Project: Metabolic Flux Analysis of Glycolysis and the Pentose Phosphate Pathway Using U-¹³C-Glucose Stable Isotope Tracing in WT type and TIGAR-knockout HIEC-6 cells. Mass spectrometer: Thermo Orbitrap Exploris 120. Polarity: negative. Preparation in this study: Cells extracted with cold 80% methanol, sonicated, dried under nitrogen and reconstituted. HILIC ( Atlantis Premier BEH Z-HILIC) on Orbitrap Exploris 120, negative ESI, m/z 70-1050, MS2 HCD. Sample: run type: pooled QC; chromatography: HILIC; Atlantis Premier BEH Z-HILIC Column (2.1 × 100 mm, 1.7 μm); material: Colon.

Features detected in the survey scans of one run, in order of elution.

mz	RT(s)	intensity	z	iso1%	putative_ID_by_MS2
251.1652	28	5.6e5	1	18
241.0730	28	3.4e5	-	-
227.1653	28	2.5e5	1	14
183.1390	29	2.0e6	1	12
293.1758	29	1.9e6	1	19	C17H25O4-
236.1053	29	7.6e5	1	13
221.1547	29	4.1e5	1	15
211.0562	29	2.8e5	-	-
225.0076	29	4.1e5	-	-
157.1234	30	1.8e7	1	10
239.1265	30	5.9e5	1	13
169.1233	31	1.3e6	1	11	C10H17O2-
213.1496	31	4.8e5	1	14
187.0070	31	3.4e6	1	7
269.1393	31	5.3e5	1	13
191.1077	31	2.7e5	1	11
181.1234	32	2.9e5	1	12
270.2074	32	2.5e5	-	-
329.2333	32	8.8e5	1	19
297.1343	32	7.7e5	1	13
201.1495	32	2.7e5	1	13
225.1496	32	2.6e5	1	15
209.1546	33	5.2e6	1	14
253.1445	33	3.1e6	1	16
199.1339	33	1.3e6	1	13	C11H19O3-
155.1078	33	5.6e5	1	11
201.1132	33	3.5e5	-	-
177.0920	33	1.3e6	-	-	C11H13O2-
185.1182	33	1.1e6	1	11	C10H17O3-
187.1339	33	1.1e6	1	11	C10H19O3-
193.0904	33	6.8e5	-	-
172.9913	33	5.2e5	-	-
197.1182	33	3.5e5	1	12
229.1445	33	2.8e5	-	-
242.1761	34	2.9e6	1	14	C13H24NO3-
329.1903	34	8.8e5	-	-
285.1260	34	4.8e5	1	15
173.1182	34	4.1e5	-	-
192.0488	34	1.4e6	1	10	C10H10NOS-
289.1015	34	3.9e5	1	15
